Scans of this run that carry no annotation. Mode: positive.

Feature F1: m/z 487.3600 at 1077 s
mz,intensity
277.1403,169
487.3610,999

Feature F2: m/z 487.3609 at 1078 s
mz,intensity
105.0707,55
277.1414,811
278.1459,122
443.2777,75
459.2723,108
487.3608,999

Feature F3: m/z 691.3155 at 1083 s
mz,intensity
109.1012,110
149.0965,52
521.4573,57
661.3024,143
662.3082,43
691.3128,999

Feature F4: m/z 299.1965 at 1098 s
mz,intensity
298.3475,194
299.1971,999
299.3524,59

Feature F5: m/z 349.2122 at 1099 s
mz,intensity
123.0420,70
309.2774,36
347.1966,40
349.2123,999

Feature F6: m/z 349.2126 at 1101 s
mz,intensity
123.0423,40
349.2122,999

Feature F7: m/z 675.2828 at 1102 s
mz,intensity
349.2123,407
350.2156,82
673.3043,71
675.2828,999

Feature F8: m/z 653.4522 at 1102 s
mz,intensity
83.0495,38
349.2120,999
350.2160,201
541.1754,58
597.2380,238
598.2408,59

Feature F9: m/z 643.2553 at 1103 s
mz,intensity
109.1005,44
165.0902,45
169.1014,44
203.1433,81
221.1547,91
343.1949,74
549.3581,126
550.3611,48
641.4190,70
643.2559,999

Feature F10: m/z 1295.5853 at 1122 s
mz,intensity
659.2876,999
659.7896,31
660.2910,368
661.2939,76
977.4376,214
977.9391,244
978.4401,149
978.9419,59
1295.5856,117

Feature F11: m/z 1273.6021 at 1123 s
mz,intensity
147.1171,66
239.0472,101
295.1097,33
337.0240,594
338.0275,73
393.0866,431
394.0900,69
469.1179,153
470.1212,35
525.1802,431
526.1839,123
581.2428,508
582.2465,160
583.2487,31
637.3057,999
638.3091,433
639.3121,88
1273.6035,144

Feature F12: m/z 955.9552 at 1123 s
mz,intensity
83.0492,98
147.1172,109
163.0160,51
175.0160,42
227.0469,42
239.0472,66
337.0241,482
338.0278,60
393.0865,125
469.1177,44
525.1804,70
581.2432,341
582.2465,112
637.3057,999
638.3093,373
639.3122,88

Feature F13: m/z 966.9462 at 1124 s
mz,intensity
83.0492,67
147.1172,82
163.0160,37
175.0159,36
227.0472,38
239.0472,51
337.0243,375
338.0274,47
393.0865,87
469.1182,33
525.1805,59
581.2428,285
582.2467,97
637.3054,817
638.3090,325
639.3116,66
659.2875,999
660.2908,381
661.2931,79

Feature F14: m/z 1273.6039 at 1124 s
mz,intensity
147.1172,69
239.0473,99
295.1099,33
337.0242,627
338.0277,74
393.0868,452
394.0902,74
469.1181,160
470.1215,36
525.1805,448
526.1840,124
581.2432,535
582.2467,166
637.3060,999
638.3093,461
639.3124,94
1273.6039,156

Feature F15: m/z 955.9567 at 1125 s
mz,intensity
83.0492,88
147.1170,109
163.0157,49
175.0154,40
227.0469,45
239.0469,64
337.0239,474
338.0274,56
393.0862,129
469.1172,48
525.1803,71
581.2426,340
582.2462,106
637.3052,999
638.3086,375
639.3117,87

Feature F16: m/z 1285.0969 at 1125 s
mz,intensity
147.1170,41
239.0470,59
337.0239,336
338.0270,40
393.0863,257
394.0901,47
469.1174,97
525.1800,325
526.1838,83
581.2425,435
582.2463,146
583.2490,30
637.3057,751
638.3091,268
639.3113,62
659.2875,999
660.2907,356
661.2932,78
1273.6040,166
1274.6058,132
1275.6097,52

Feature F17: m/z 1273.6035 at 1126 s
mz,intensity
147.1172,60
239.0470,88
295.1098,31
337.0238,551
338.0274,64
393.0864,400
394.0898,65
469.1174,143
470.1211,32
525.1800,386
526.1835,112
581.2425,470
582.2462,146
637.3052,999
638.3084,400
639.3116,83
1273.6021,138

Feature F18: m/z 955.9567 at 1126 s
mz,intensity
83.0491,97
147.1172,121
163.0157,55
175.0157,42
227.0471,46
239.0471,78
337.0240,531
338.0276,67
393.0868,132
469.1177,47
525.1801,69
581.2433,327
582.2465,101
637.3057,999
638.3092,366
639.3124,76

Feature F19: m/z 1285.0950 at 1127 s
mz,intensity
147.1171,35
239.0470,56
337.0242,320
338.0277,41
393.0868,262
394.0905,48
469.1179,95
525.1808,343
526.1835,93
581.2432,433
582.2466,142
637.3057,704
638.3089,273
639.3107,56
659.2877,999
660.2909,365
661.2936,77
1273.6025,167
1274.6064,127
1275.6099,48

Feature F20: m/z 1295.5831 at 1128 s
mz,intensity
659.2874,999
660.2910,364
661.2940,74
977.4367,215
977.9388,230
978.4401,146
978.9411,52
1295.5856,121

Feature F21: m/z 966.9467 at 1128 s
mz,intensity
83.0492,76
147.1169,87
163.0155,38
175.0156,38
227.0467,32
239.0469,52
337.0240,363
338.0280,47
393.0864,106
469.1179,34
525.1790,69
581.2429,240
582.2452,90
637.3053,799
638.3089,296
639.3107,72
643.2914,46
659.2872,999
660.2908,372
661.2936,81

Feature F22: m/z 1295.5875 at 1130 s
mz,intensity
659.2872,999
660.2910,354
661.2935,73
977.4367,178
977.9389,195
978.4397,121
978.9408,49
1295.5847,146

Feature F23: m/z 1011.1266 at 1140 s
mz,intensity
681.4128,999
681.9142,65
682.4163,485
683.4189,107

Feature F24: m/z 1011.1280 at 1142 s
mz,intensity
681.4125,999
681.9146,70
682.4155,457
683.4192,115

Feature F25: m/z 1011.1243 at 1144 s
mz,intensity
681.4127,999
681.9145,65
682.4161,477
683.4199,110

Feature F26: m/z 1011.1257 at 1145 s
mz,intensity
681.4127,999
681.9140,60
682.4158,470
683.4185,112

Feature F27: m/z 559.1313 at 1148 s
mz,intensity
559.1313,999

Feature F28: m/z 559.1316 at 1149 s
mz,intensity
559.1316,999

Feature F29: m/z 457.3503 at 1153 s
mz,intensity
124.1120,38
136.0524,120
455.3340,44
457.3496,999

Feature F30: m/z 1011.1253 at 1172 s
mz,intensity
681.4124,999
682.4155,451
683.4186,115

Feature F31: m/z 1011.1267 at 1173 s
mz,intensity
681.4128,999
682.4161,458
683.4186,111

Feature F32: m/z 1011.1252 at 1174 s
mz,intensity
681.4138,999
682.4176,473
683.4201,110

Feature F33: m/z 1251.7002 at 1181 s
mz,intensity
460.2258,72
461.2325,82
505.2233,40
533.2551,591
534.2578,216
535.2602,35
593.2767,999
594.2796,406
595.2814,87

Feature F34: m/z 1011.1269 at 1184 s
mz,intensity
681.4124,999
682.4152,500
683.4188,115

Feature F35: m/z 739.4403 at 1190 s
mz,intensity
195.0034,117
489.2446,51
681.4099,43
739.4394,999

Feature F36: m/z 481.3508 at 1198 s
mz,intensity
89.0600,180
133.0862,176
177.1131,76
239.1493,127
352.2011,108
407.3366,165
408.3420,55
479.2745,79
481.3501,999

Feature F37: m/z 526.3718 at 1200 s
mz,intensity
368.3524,54
524.4681,65
526.3723,999

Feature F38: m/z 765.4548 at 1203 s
mz,intensity
489.2478,78
733.6080,71
765.4548,999

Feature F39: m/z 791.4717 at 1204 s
mz,intensity
563.4639,39
564.4681,20
789.4568,22
791.4703,999

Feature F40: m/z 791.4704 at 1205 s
mz,intensity
391.3193,11
423.3439,8
563.4644,16
791.4702,999

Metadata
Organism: Pseudo-nitzschia multistriata
Acquired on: Bruker Daltonics maXis series
Medium: artificial sea water
Material: cell pellet endo-metabolites
Title: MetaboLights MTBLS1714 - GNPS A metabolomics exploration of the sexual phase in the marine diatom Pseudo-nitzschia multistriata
